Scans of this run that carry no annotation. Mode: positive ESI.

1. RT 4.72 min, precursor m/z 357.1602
Mass: 357.1594, 355.1437, 297.0990, 285.0963, 283.0828, 267.0885, 197.0216, 179.0101, 177.0306, 135.0161, 131.0197, 106.0398, 105.0374, 91.0196
rel. int.: 576, 314, 118, 371, 115, 317, 108, 261, 147, 297, 409, 110, 804, 999

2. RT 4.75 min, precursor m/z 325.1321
Mass: 308.1227, 307.1200, 221.0621, 203.0494, 175.0520, 167.0100, 160.0269, 148.9965, 147.0541, 132.0244, 131.0201, 129.0401, 103.0215, 91.0191
rel. int.: 83, 326, 262, 583, 167, 158, 90, 140, 129, 85, 999, 102, 371, 107

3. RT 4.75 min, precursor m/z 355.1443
Mass: 355.1446, 297.0991, 283.0829, 281.1022, 265.0702, 251.0744, 219.0482, 197.0233, 193.0268, 191.0491, 179.0110, 177.0311, 131.0204, 103.0219
rel. int.: 779, 161, 395, 279, 124, 100, 111, 165, 72, 91, 486, 264, 999, 175

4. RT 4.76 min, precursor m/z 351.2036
Mass: 297.0995, 295.0832, 295.0444, 283.0839, 281.1006, 265.0710, 221.0980, 197.0231, 193.0296, 179.0113, 177.0318, 131.0202, 123.0141, 103.0213
rel. int.: 167, 130, 69, 325, 133, 158, 68, 123, 73, 461, 242, 999, 71, 150

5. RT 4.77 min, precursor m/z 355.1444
Mass: 355.1437, 297.0990, 283.0819, 281.1035, 265.0697, 251.0751, 219.0470, 197.0230, 191.0474, 179.0114, 177.0311, 132.0239, 131.0202, 103.0208
rel. int.: 715, 164, 369, 210, 84, 97, 103, 156, 99, 478, 271, 84, 999, 214

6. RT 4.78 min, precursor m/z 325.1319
Mass: 309.1351, 307.1175, 255.0845, 237.0735, 221.0614, 203.0500, 175.0521, 167.0092, 148.9961, 133.0353, 131.0204, 105.0371, 103.0219, 91.0192
rel. int.: 371, 183, 432, 415, 240, 483, 143, 224, 257, 109, 972, 835, 337, 999

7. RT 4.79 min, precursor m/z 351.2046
Mass: 297.1001, 295.0465, 283.0816, 281.1047, 281.0277, 265.0702, 251.0762, 221.0938, 197.0228, 191.0485, 179.0102, 177.0320, 131.0210, 103.0212
rel. int.: 167, 139, 381, 192, 106, 127, 136, 94, 124, 101, 384, 463, 999, 301

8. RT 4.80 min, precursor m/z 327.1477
Mass: 327.1470, 309.1350, 255.0856, 237.0736, 203.0509, 177.0683, 175.0529, 167.0083, 151.0134, 131.0204, 123.0148, 105.0374, 92.0227, 91.0193
rel. int.: 370, 315, 374, 348, 119, 121, 82, 85, 88, 134, 73, 979, 92, 999

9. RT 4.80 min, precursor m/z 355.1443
Mass: 355.1436, 297.0988, 285.1003, 283.0801, 281.1042, 251.0769, 219.0479, 197.0228, 191.0491, 179.0111, 177.0315, 131.0201, 103.0212, 91.0188
rel. int.: 687, 188, 180, 376, 246, 133, 135, 183, 172, 426, 272, 999, 126, 103

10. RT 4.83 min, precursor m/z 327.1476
Mass: 327.1475, 325.1317, 309.1350, 307.1198, 255.0860, 253.0686, 237.0729, 221.0623, 203.0502, 167.0089, 148.9974, 131.0207, 105.0373, 91.0192
rel. int.: 407, 392, 233, 284, 439, 261, 310, 223, 415, 300, 254, 620, 884, 999

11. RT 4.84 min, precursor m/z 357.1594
Mass: 355.1431, 323.1151, 285.0984, 284.0855, 283.0819, 233.0616, 223.0575, 197.0238, 179.0113, 153.0289, 131.0204, 105.0371, 103.0217, 91.0193
rel. int.: 194, 114, 392, 238, 999, 154, 119, 138, 516, 104, 373, 125, 124, 286

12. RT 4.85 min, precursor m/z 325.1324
Mass: 325.1326, 307.1199, 253.0697, 221.0622, 211.0546, 203.0495, 175.0512, 167.0093, 148.9967, 147.0540, 132.0244, 131.0202, 103.0222, 91.0193
rel. int.: 594, 461, 386, 327, 97, 561, 112, 364, 373, 87, 148, 999, 217, 118

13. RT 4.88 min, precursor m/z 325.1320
Mass: 325.1326, 308.1257, 307.1217, 253.0695, 221.0616, 203.0493, 175.0514, 167.0095, 148.9966, 147.0529, 132.0244, 131.0205, 120.9974, 103.0208
rel. int.: 521, 64, 402, 396, 308, 535, 101, 379, 333, 80, 79, 999, 73, 296

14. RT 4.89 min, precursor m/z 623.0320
Mass: 623.0320, 558.0159, 541.0082, 540.0037, 477.9849, 475.9893, 457.9779, 455.9824, 415.9657, 413.9699, 393.9621, 351.9489, 331.9440, 289.9284
rel. int.: 999, 266, 103, 797, 289, 176, 58, 138, 115, 132, 159, 60, 77, 47

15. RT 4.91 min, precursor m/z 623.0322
Mass: 623.0312, 558.0154, 541.0056, 540.0037, 477.9846, 475.9883, 457.9784, 455.9821, 415.9655, 413.9702, 393.9624, 351.9497, 331.9412, 289.9306
rel. int.: 999, 302, 106, 875, 376, 221, 51, 171, 129, 148, 205, 73, 119, 66

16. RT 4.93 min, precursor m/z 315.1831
Mass: 315.1829, 269.1733, 227.1238, 213.1083, 209.1103, 199.0903, 188.0932, 187.0892, 173.0730, 171.0572, 157.0390, 147.0534, 145.0377, 131.0560
rel. int.: 131, 40, 69, 153, 62, 201, 131, 999, 44, 125, 65, 68, 68, 46

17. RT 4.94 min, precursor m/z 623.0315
Mass: 623.0322, 558.0150, 541.0063, 540.0033, 477.9848, 475.9897, 457.9783, 455.9821, 415.9656, 413.9700, 393.9622, 351.9501, 331.9428, 289.9287
rel. int.: 999, 305, 91, 906, 347, 221, 64, 182, 116, 136, 228, 80, 100, 69

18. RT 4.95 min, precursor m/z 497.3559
Mass: 497.3556, 495.3387, 495.2955, 467.3431, 417.2868, 313.2596, 297.0949, 201.1452, 186.0526, 185.0516, 184.0510, 124.9697, 98.9478, 86.0604
rel. int.: 658, 200, 113, 40, 30, 29, 54, 29, 37, 75, 999, 55, 34, 50

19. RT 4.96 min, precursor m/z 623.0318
Mass: 623.0319, 558.0146, 541.0065, 540.0031, 477.9843, 475.9897, 457.9785, 455.9828, 415.9652, 413.9706, 393.9628, 351.9498, 331.9424, 289.9292
rel. int.: 999, 298, 106, 879, 322, 207, 57, 171, 129, 124, 202, 73, 101, 56

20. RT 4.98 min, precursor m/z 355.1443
Mass: 355.1430, 337.1299, 335.1134, 283.0831, 281.0648, 251.0736, 241.0683, 233.0636, 197.0218, 179.0108, 148.9983, 131.0192, 109.0702, 91.0182
rel. int.: 111, 107, 53, 345, 74, 145, 48, 257, 207, 999, 55, 68, 48, 59

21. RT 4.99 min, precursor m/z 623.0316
Mass: 623.0320, 558.0156, 541.0049, 540.0035, 477.9843, 475.9905, 457.9763, 455.9830, 415.9658, 413.9703, 393.9619, 351.9513, 331.9429, 289.9317
rel. int.: 999, 256, 92, 827, 330, 171, 54, 155, 120, 127, 179, 68, 90, 46

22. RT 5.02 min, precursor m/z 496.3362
Mass: 496.3370, 494.3297, 493.3232, 479.3279, 478.3265, 313.2615, 186.0555, 185.0547, 184.0510, 166.0369, 124.9704, 105.0784, 104.0741, 86.0608
rel. int.: 139, 45, 81, 22, 30, 44, 21, 61, 999, 16, 41, 20, 256, 47

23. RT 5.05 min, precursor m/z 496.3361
Mass: 496.3362, 494.3286, 493.3252, 479.3139, 478.3250, 314.2653, 313.2609, 281.1232, 258.0937, 185.0541, 184.0508, 124.9695, 104.0743, 86.0612
rel. int.: 109, 50, 74, 28, 29, 22, 31, 26, 31, 57, 999, 84, 202, 58

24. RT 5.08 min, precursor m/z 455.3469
Mass: 438.3669, 215.1599, 203.1578, 201.1428, 189.1418, 187.1249, 175.1261, 163.1240, 161.1069, 147.0902, 145.0748, 133.0731, 119.0558, 107.0533
rel. int.: 999, 403, 715, 688, 584, 353, 454, 460, 489, 564, 439, 466, 347, 340

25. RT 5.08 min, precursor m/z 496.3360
Mass: 496.3383, 494.3256, 493.3250, 480.3117, 479.3030, 395.2892, 313.2631, 258.0926, 193.0594, 184.0517, 153.0628, 124.9702, 104.0747, 86.0612
rel. int.: 209, 178, 251, 73, 66, 37, 97, 39, 36, 999, 30, 94, 144, 31

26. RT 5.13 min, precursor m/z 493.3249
Mass: 493.3243, 491.2821, 453.3217, 445.3221, 297.1569, 251.1071, 225.0972, 201.1457, 195.1524, 189.1407, 184.0507, 175.1236, 145.0766, 109.0682
rel. int.: 999, 27, 28, 21, 22, 26, 23, 30, 23, 34, 60, 26, 30, 31

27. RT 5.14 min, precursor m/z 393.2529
Mass: 393.2522, 391.2859, 197.1113, 184.0508, 167.0130, 159.0922, 148.9961, 109.0716
rel. int.: 999, 46, 45, 124, 45, 49, 72, 56

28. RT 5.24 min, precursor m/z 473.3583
Mass: 409.3393, 207.1530, 206.1411, 205.1382, 203.1594, 189.1421, 187.1268, 177.1399, 175.1250, 163.0865, 135.0880, 133.0732, 119.0549, 107.0542
rel. int.: 201, 206, 166, 999, 604, 576, 166, 393, 193, 149, 162, 150, 149, 185

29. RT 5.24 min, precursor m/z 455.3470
Mass: 215.1584, 205.1379, 203.1582, 189.1427, 187.1253, 177.1411, 175.1258, 161.1067, 147.0902, 135.0883, 133.0723, 121.0711, 109.0691, 107.0536
rel. int.: 598, 714, 999, 976, 496, 625, 706, 673, 573, 909, 783, 723, 502, 706

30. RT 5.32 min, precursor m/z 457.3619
Mass: 457.3633, 455.3528, 439.3505, 303.2183, 217.1396, 203.1570, 201.1437, 189.1413, 175.1255, 147.0890, 135.0889, 135.0531, 121.0710, 109.0702
rel. int.: 999, 140, 204, 153, 170, 174, 168, 171, 139, 227, 188, 144, 196, 127

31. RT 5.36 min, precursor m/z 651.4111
Mass: 649.4462, 513.3536, 495.3433, 453.3306, 435.3169, 343.2177, 283.1929, 209.1339, 184.0513, 156.0844, 155.0805, 127.0816, 125.0666, 109.0690
rel. int.: 375, 182, 114, 231, 166, 185, 161, 128, 660, 180, 999, 157, 146, 114

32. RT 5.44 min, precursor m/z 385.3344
Mass: 385.3349, 311.2938, 310.2988, 293.2880, 292.2864, 282.2996, 269.2885, 268.2844, 121.0714, 109.0683, 97.0315, 96.0474, 95.0514, 85.0039
rel. int.: 196, 278, 766, 135, 283, 119, 165, 999, 88, 126, 148, 91, 101, 111

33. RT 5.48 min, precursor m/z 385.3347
Mass: 385.3338, 311.2967, 310.2989, 292.2870, 282.2990, 269.2886, 268.2846, 149.1054, 109.0685, 103.0176, 97.0671, 97.0311, 96.0466, 95.0516
rel. int.: 205, 181, 549, 239, 82, 169, 999, 87, 87, 102, 97, 122, 98, 95

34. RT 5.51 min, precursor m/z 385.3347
Mass: 385.3362, 324.3145, 311.2954, 310.2986, 293.2751, 292.2873, 282.3028, 269.2882, 268.2847, 149.1066, 109.0696, 103.0181, 97.0304, 83.0503
rel. int.: 203, 97, 224, 717, 111, 334, 133, 192, 999, 119, 123, 104, 144, 113

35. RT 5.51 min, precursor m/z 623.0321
Mass: 623.0316, 558.0147, 541.0076, 540.0042, 477.9845, 475.9887, 457.9778, 455.9830, 415.9637, 413.9690, 393.9627, 351.9496, 331.9428, 289.9300
rel. int.: 999, 278, 103, 786, 270, 169, 51, 155, 111, 108, 163, 74, 93, 49

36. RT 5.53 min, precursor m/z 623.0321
Mass: 623.0309, 558.0157, 541.0062, 540.0037, 477.9854, 475.9894, 457.9798, 455.9822, 415.9651, 413.9694, 393.9626, 351.9498, 331.9426, 289.9302
rel. int.: 999, 314, 102, 933, 384, 210, 57, 187, 151, 152, 229, 83, 118, 77

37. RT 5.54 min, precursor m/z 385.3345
Mass: 385.3341, 311.2937, 310.2966, 293.2877, 292.2852, 269.2838, 268.2844, 149.1068, 109.0698, 103.0168, 97.0681, 95.0506, 85.0037, 81.0321
rel. int.: 190, 257, 543, 87, 302, 102, 999, 108, 93, 79, 95, 101, 80, 76

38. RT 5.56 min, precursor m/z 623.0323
Mass: 623.0318, 558.0162, 541.0063, 540.0040, 477.9846, 475.9890, 457.9780, 455.9820, 415.9656, 413.9704, 393.9630, 351.9503, 331.9429, 289.9297
rel. int.: 999, 300, 112, 871, 322, 199, 69, 185, 141, 120, 200, 83, 121, 77

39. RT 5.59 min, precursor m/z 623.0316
Mass: 623.0318, 558.0154, 541.0058, 540.0041, 477.9843, 475.9899, 457.9785, 455.9814, 415.9656, 413.9696, 393.9622, 351.9495, 331.9424, 289.9297
rel. int.: 999, 297, 88, 896, 325, 201, 55, 170, 126, 129, 196, 92, 115, 54

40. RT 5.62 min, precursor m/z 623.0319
Mass: 623.0317, 558.0149, 541.0074, 540.0040, 477.9844, 475.9887, 455.9821, 415.9663, 413.9691, 395.9569, 393.9625, 351.9492, 331.9430, 289.9294
rel. int.: 999, 262, 99, 912, 347, 192, 187, 104, 123, 53, 189, 69, 99, 59

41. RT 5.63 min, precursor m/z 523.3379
Mass: 523.3370, 521.3347, 520.3210, 492.3147, 491.3094, 482.3634, 482.2957, 481.3629, 481.2880, 480.3426, 479.3438, 463.3165, 453.3460, 184.0510
rel. int.: 999, 27, 17, 30, 60, 65, 21, 244, 71, 22, 43, 19, 17, 60

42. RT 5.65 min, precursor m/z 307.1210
Mass: 307.1204, 222.0679, 221.0620, 204.0540, 203.0497, 175.0522, 175.0153, 163.0136, 160.0263, 147.0531, 131.0201, 117.0380, 107.0532, 103.0220
rel. int.: 545, 87, 612, 91, 999, 204, 107, 235, 100, 319, 875, 70, 136, 315

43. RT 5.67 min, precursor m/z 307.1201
Mass: 307.1203, 222.0671, 221.0622, 204.0532, 203.0496, 175.0518, 163.0144, 160.0275, 147.0530, 132.0288, 131.0203, 129.0405, 107.0534, 103.0212
rel. int.: 582, 83, 463, 124, 999, 234, 190, 89, 159, 76, 822, 70, 62, 269

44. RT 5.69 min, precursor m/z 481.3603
Mass: 481.3612, 479.3423, 479.2745, 441.3863, 440.3839, 439.3152, 411.3214, 371.2075, 184.0543, 165.1045, 155.0477, 137.0306, 109.0694, 95.0509
rel. int.: 999, 25, 31, 54, 225, 22, 11, 16, 10, 11, 10, 23, 11, 11

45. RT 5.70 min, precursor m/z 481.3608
Mass: 481.3613, 479.3153, 479.2737, 441.3892, 440.3835, 439.3131, 371.2112, 233.0668, 193.1008, 177.1387, 137.0320, 121.0713, 109.0689, 107.0528
rel. int.: 999, 20, 31, 42, 107, 10, 6, 7, 9, 8, 14, 6, 12, 10

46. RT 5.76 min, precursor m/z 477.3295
Mass: 477.3265, 475.3002, 440.3820, 371.2148, 364.1696, 363.1642, 308.1000, 307.0975, 251.0295, 225.0211, 189.0703, 151.0505, 137.0300, 133.0721
rel. int.: 999, 62, 244, 79, 58, 130, 70, 241, 181, 59, 64, 72, 114, 56

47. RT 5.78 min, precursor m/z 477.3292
Mass: 477.3289, 475.3133, 460.3695, 440.3844, 371.2122, 363.1586, 308.0977, 307.0952, 299.0508, 251.0314, 221.0945, 161.1073, 137.0331, 109.0688
rel. int.: 999, 99, 102, 406, 79, 208, 98, 314, 80, 320, 123, 93, 134, 110

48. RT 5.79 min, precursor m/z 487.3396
Mass: 485.3281, 485.1064, 471.3332, 470.3306, 469.3263, 441.3256, 439.3172, 427.3143, 424.3200, 423.3210, 381.3073, 285.1714, 217.1379, 137.1039
rel. int.: 58, 107, 68, 352, 999, 61, 77, 55, 124, 306, 74, 62, 38, 42

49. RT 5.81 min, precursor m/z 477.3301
Mass: 477.3286, 440.3817, 364.1614, 363.1607, 307.0964, 299.0479, 251.0320, 225.0254, 223.0454, 137.0329, 135.0888, 133.0740, 109.0670, 95.0526
rel. int.: 999, 411, 257, 492, 717, 409, 589, 316, 225, 252, 195, 183, 123, 172

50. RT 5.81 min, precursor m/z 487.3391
Mass: 485.4077, 485.3230, 485.1086, 471.3340, 470.3297, 469.3270, 439.3156, 427.3174, 425.3322, 424.3215, 423.3200, 381.3057, 163.1244, 161.0703
rel. int.: 54, 114, 156, 69, 355, 999, 69, 55, 51, 166, 346, 98, 47, 46

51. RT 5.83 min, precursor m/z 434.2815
Mass: 432.3087, 249.1313, 235.1130, 233.1700, 222.0977, 221.0953, 187.1229, 161.1088, 159.0886, 147.0914, 122.9986, 121.0688, 119.0535, 95.0512
rel. int.: 70, 115, 52, 75, 123, 999, 77, 52, 64, 80, 62, 63, 53, 72

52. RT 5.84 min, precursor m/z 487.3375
Mass: 485.3523, 485.3229, 485.1069, 471.3373, 470.3296, 469.3269, 441.3310, 439.3197, 425.3328, 424.3224, 423.3182, 381.3058, 285.1696, 109.0708
rel. int.: 75, 87, 172, 106, 339, 999, 55, 42, 109, 111, 250, 102, 60, 48

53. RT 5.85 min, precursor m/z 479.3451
Mass: 479.3445, 477.3325, 460.3714, 440.3804, 384.3288, 383.3223, 307.0968, 299.0506, 251.0298, 225.0250, 223.0428, 145.0744, 135.0868, 121.0715
rel. int.: 999, 92, 37, 120, 40, 80, 35, 91, 34, 65, 57, 34, 34, 38

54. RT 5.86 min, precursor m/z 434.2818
Mass: 280.1384, 249.1336, 233.1701, 222.0994, 221.0955, 215.1559, 203.1601, 173.1096, 133.0715, 124.0064, 123.0878, 121.0702, 109.0691, 107.0516
rel. int.: 49, 49, 70, 148, 999, 51, 78, 50, 59, 48, 53, 54, 70, 98

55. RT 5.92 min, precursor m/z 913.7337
Mass: 440.3560, 439.3518, 421.3410, 412.3586, 411.3546, 393.3446, 249.1678, 233.1734, 215.1612, 205.1744, 203.1589, 192.1609, 191.1577, 163.1235
rel. int.: 323, 881, 171, 345, 999, 130, 315, 180, 147, 213, 377, 137, 828, 138

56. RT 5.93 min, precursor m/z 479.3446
Mass: 479.3453, 477.3302, 477.2917, 383.3222, 355.2142, 217.1377, 207.0781, 168.0397, 139.0462, 137.0310, 131.0210
rel. int.: 999, 20, 25, 11, 126, 10, 10, 9, 10, 10, 10

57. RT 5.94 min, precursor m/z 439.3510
Mass: 205.1738, 204.1619, 203.1588, 191.1577, 189.1419, 163.1234, 149.1063, 147.0902, 135.0886, 133.0724, 121.0707, 119.0550, 107.0531, 95.0514
rel. int.: 220, 185, 999, 652, 476, 169, 203, 236, 208, 229, 219, 179, 157, 149

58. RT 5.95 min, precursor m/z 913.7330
Mass: 457.3612, 440.3547, 439.3507, 412.3586, 411.3549, 393.3439, 249.1676, 233.1722, 205.1752, 203.1590, 192.1608, 191.1578, 189.1409, 163.1227
rel. int.: 99, 320, 999, 361, 955, 153, 301, 86, 146, 400, 124, 875, 87, 108

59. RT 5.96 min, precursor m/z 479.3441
Mass: 479.3444, 477.3310, 455.3652, 454.3608, 431.3474, 356.2204, 355.2159, 355.1789, 184.0558, 175.0866, 135.0536, 133.0731, 131.0220, 95.0489
rel. int.: 999, 42, 11, 27, 10, 24, 145, 11, 10, 10, 13, 12, 10, 10

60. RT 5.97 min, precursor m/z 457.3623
Mass: 439.3479, 421.3390, 411.3538, 233.1721, 215.1605, 203.1584, 191.1566, 189.1426, 163.1234, 161.1066, 159.0909, 149.1057, 135.0885, 121.0704
rel. int.: 396, 509, 522, 999, 714, 603, 368, 540, 752, 456, 371, 536, 406, 470

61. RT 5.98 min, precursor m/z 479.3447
Mass: 479.3433, 477.3341, 476.3718, 454.3645, 433.2100, 383.3294, 356.2180, 355.2144, 184.0499, 179.0450, 168.0424, 167.0433, 165.0668, 121.0714
rel. int.: 999, 83, 13, 54, 12, 13, 43, 229, 21, 18, 42, 24, 13, 13

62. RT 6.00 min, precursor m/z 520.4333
Mass: 520.4332, 518.3758, 492.3104, 491.3061, 480.3563, 479.3466, 477.3277, 467.3850, 363.2549, 219.1184, 205.1026, 153.0306, 102.0217, 100.0416
rel. int.: 999, 8, 7, 32, 10, 17, 22, 9, 10, 7, 11, 6, 46, 11

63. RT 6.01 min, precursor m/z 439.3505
Mass: 437.1850, 421.3418, 203.1599, 201.1420, 191.1585, 189.1410, 161.1084, 149.1066, 147.0892, 145.0753, 135.0883, 133.0740, 121.0700, 109.0685
rel. int.: 447, 395, 999, 571, 833, 619, 491, 441, 335, 351, 464, 348, 571, 573

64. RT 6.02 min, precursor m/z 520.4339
Mass: 520.4330, 502.4198, 491.3107, 480.3091, 479.3398, 479.3084, 478.3302, 477.3278, 363.2552, 205.1014, 163.0505, 151.0516, 102.0220, 100.0424
rel. int.: 999, 6, 19, 9, 19, 21, 13, 37, 9, 7, 7, 7, 28, 19

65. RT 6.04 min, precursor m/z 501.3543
Mass: 499.3457, 471.3070, 424.3219, 423.3219, 277.1644, 233.1703, 217.1389, 177.1389, 175.1253, 147.0901, 135.0891, 133.0723, 121.0718, 105.0377
rel. int.: 798, 416, 453, 450, 856, 825, 999, 423, 521, 355, 467, 934, 358, 375

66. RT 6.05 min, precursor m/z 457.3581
Mass: 455.3478, 440.3208, 439.3519, 439.3167, 437.3332, 423.3193, 422.3427, 421.3406, 411.3190, 369.3075, 193.0999, 165.1019, 137.1045, 121.0700
rel. int.: 999, 252, 312, 422, 244, 176, 252, 717, 240, 243, 340, 138, 150, 208

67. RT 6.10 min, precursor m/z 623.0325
Mass: 623.0319, 558.0157, 541.0052, 540.0037, 477.9840, 475.9889, 457.9769, 455.9825, 415.9658, 413.9701, 393.9621, 351.9501, 331.9427, 289.9303
rel. int.: 999, 296, 108, 908, 325, 187, 65, 174, 121, 145, 225, 75, 119, 67

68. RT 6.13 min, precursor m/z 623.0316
Mass: 623.0317, 558.0151, 541.0054, 540.0037, 477.9851, 475.9895, 457.9789, 455.9832, 415.9666, 413.9715, 393.9624, 351.9504, 331.9423, 289.9290
rel. int.: 999, 346, 105, 910, 384, 202, 56, 188, 129, 143, 222, 83, 136, 67

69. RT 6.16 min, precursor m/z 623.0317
Mass: 623.0317, 558.0146, 541.0062, 540.0034, 477.9852, 475.9886, 457.9785, 455.9824, 415.9655, 413.9692, 393.9630, 351.9492, 331.9419, 289.9301
rel. int.: 999, 307, 104, 889, 357, 198, 68, 181, 123, 121, 223, 72, 105, 73

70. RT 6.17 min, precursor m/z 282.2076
Mass: 282.2078, 224.1273, 212.1192, 211.1146, 210.1083, 196.0928, 170.0701, 135.0713, 134.0675, 106.0330
rel. int.: 999, 17, 37, 134, 111, 27, 35, 131, 732, 28

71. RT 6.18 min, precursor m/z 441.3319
Mass: 220.1583, 219.1548, 217.1750, 203.1598, 191.1582, 189.1422, 177.1408, 175.1241, 161.1085, 135.0883, 133.0738, 123.0874, 121.0719, 95.0506
rel. int.: 241, 999, 190, 168, 257, 173, 287, 283, 169, 183, 230, 163, 185, 161

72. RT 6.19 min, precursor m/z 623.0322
Mass: 623.0323, 558.0154, 541.0058, 540.0039, 477.9850, 475.9891, 457.9768, 455.9823, 415.9654, 413.9683, 393.9632, 351.9483, 331.9430, 289.9295
rel. int.: 999, 295, 91, 921, 415, 193, 57, 188, 125, 146, 202, 77, 122, 76

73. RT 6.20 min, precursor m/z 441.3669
Mass: 220.1576, 219.1555, 217.1761, 191.1578, 189.1415, 177.1401, 175.1244, 161.1081, 147.0900, 135.0880, 133.0723, 121.0708, 109.0691, 95.0518
rel. int.: 165, 999, 186, 271, 170, 261, 187, 201, 153, 158, 199, 213, 161, 173

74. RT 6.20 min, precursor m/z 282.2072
Mass: 282.2086, 240.2510, 211.1145, 210.1070, 201.0567, 170.0714, 135.0706, 134.0676
rel. int.: 999, 33, 124, 187, 48, 28, 137, 883

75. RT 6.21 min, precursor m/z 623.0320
Mass: 623.0321, 558.0142, 541.0062, 540.0028, 477.9849, 475.9896, 457.9792, 455.9832, 415.9652, 413.9701, 393.9625, 351.9503, 331.9428, 289.9290
rel. int.: 943, 309, 102, 999, 353, 221, 58, 213, 131, 144, 232, 91, 129, 60

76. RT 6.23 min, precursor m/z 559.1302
Mass: 559.1282, 557.3944, 556.4051, 516.3392, 512.4033, 357.0627, 301.0455, 286.9893, 281.1198, 227.0215, 225.0298, 224.0455, 223.0453, 91.0213
rel. int.: 999, 50, 93, 37, 59, 82, 87, 50, 51, 41, 47, 65, 58, 39

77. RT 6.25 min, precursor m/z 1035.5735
Mass: 1035.5699, 1003.5806, 1002.5712, 970.5794, 969.5787, 937.5862, 694.3667, 693.3594, 567.3643, 562.3677, 561.3617, 561.2676, 494.3555, 259.1543
rel. int.: 999, 317, 647, 314, 381, 137, 206, 151, 147, 179, 147, 232, 133, 256

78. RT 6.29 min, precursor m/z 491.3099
Mass: 491.3102, 489.3441, 489.3108, 477.3345, 465.3284, 453.3755, 452.3233, 451.3118, 447.3179, 434.2980, 433.2917, 410.3703, 393.3455, 163.1244
rel. int.: 999, 47, 31, 52, 42, 35, 40, 150, 67, 28, 31, 31, 39, 28

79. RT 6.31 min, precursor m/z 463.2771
Mass: 463.2784, 461.3166, 460.3097, 356.2269, 355.2135, 225.0253, 213.1412, 177.0320, 168.0414, 149.0707, 140.0445, 135.0887, 119.0575, 81.0336
rel. int.: 999, 126, 75, 74, 420, 64, 59, 142, 130, 54, 80, 62, 65, 74

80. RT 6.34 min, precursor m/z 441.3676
Mass: 233.1722, 220.1581, 219.1552, 201.1441, 178.1436, 177.1400, 175.1250, 161.1086, 149.1054, 135.0890, 123.0856, 121.0711, 109.0691, 107.0529
rel. int.: 170, 137, 999, 128, 132, 379, 183, 140, 127, 195, 125, 249, 199, 143

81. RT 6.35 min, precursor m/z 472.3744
Mass: 427.3622, 426.3659, 367.3259, 231.1915, 217.1748, 205.1742, 163.1237, 161.1078, 149.1059, 137.1036, 123.0870, 121.0707, 109.0694, 95.0510
rel. int.: 485, 999, 359, 173, 271, 378, 245, 190, 243, 184, 260, 285, 258, 193

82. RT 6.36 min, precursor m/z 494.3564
Mass: 494.3561, 492.3265, 478.3300, 477.3281, 461.3862, 452.3142, 451.3119, 442.3676, 356.2137, 355.2142, 167.0076, 109.0674
rel. int.: 999, 14, 16, 26, 12, 16, 45, 11, 25, 131, 10, 12

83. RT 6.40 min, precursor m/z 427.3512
Mass: 245.2086, 231.1931, 205.1743, 179.1202, 161.1066, 147.0900, 137.1045, 135.0887, 133.0718, 123.0875, 121.0706, 109.0692, 107.0539, 95.0517
rel. int.: 238, 356, 152, 116, 181, 200, 999, 354, 170, 129, 391, 231, 175, 232

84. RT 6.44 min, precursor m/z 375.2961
Mass: 375.2948, 251.1622, 250.1537, 249.1463, 236.1363, 235.1306, 223.1300, 221.1120, 211.1283, 209.1104, 207.0960, 197.1112, 195.0929, 157.0752
rel. int.: 999, 279, 676, 915, 218, 639, 301, 219, 151, 313, 146, 197, 211, 426

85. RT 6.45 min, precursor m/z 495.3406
Mass: 495.3400, 493.3254, 492.3560, 477.3274, 453.3247, 438.3419, 437.3361, 355.2155, 291.1860, 231.1919, 183.0430, 137.1029, 121.0722, 109.0688
rel. int.: 999, 129, 18, 44, 26, 21, 53, 26, 39, 26, 16, 24, 26, 21

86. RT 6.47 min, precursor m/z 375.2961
Mass: 375.2945, 251.1609, 250.1533, 249.1470, 236.1361, 235.1311, 234.1222, 223.1297, 221.1127, 209.1127, 208.1032, 207.0961, 195.0950, 157.0752
rel. int.: 999, 546, 758, 755, 142, 481, 239, 254, 143, 317, 159, 131, 183, 453

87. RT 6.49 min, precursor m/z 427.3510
Mass: 427.3503, 245.2098, 231.1914, 205.1738, 161.1075, 149.1056, 137.1044, 135.0886, 133.0728, 123.0870, 121.0709, 109.0690, 107.0535, 95.0515
rel. int.: 437, 292, 501, 532, 304, 491, 999, 536, 260, 300, 572, 503, 288, 459

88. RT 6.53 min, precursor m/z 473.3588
Mass: 428.3553, 427.3511, 231.1930, 217.1774, 205.1740, 161.1083, 149.1052, 137.1053, 135.0891, 133.0722, 123.0868, 121.0706, 109.0691, 95.0516
rel. int.: 253, 999, 242, 150, 733, 153, 280, 158, 200, 179, 143, 283, 379, 336

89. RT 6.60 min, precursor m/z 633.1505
Mass: 633.1493, 631.4163, 630.4478, 361.0189, 357.0592, 356.0613, 355.0576, 301.0461, 299.0475, 286.9926, 284.9951, 225.0388, 224.0450, 223.0447
rel. int.: 999, 45, 42, 52, 164, 71, 67, 65, 70, 49, 64, 67, 37, 56

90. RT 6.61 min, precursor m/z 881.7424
Mass: 879.6086, 807.3293, 767.2886, 690.2549, 689.2446, 649.2149, 575.2643, 469.3225, 452.3171, 451.3134, 443.3741, 442.3722, 441.3665, 119.0546
rel. int.: 24, 48, 50, 23, 30, 22, 66, 26, 57, 154, 56, 281, 999, 71

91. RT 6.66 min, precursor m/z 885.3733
Mass: 885.3714, 808.3277, 807.3239, 768.2977, 767.2918, 690.2496, 689.2443, 649.2114, 576.2670, 575.2629, 515.2399, 442.3684, 441.3670, 119.0552
rel. int.: 999, 242, 423, 273, 550, 127, 352, 221, 298, 800, 194, 181, 279, 701

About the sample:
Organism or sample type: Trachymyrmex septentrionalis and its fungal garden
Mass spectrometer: impact HD
Sample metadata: extract: dichloromethane:methanol 2:1; latitude and longitude as deposited: 39.87 N, 74.53 W; material: fungus garden
Title: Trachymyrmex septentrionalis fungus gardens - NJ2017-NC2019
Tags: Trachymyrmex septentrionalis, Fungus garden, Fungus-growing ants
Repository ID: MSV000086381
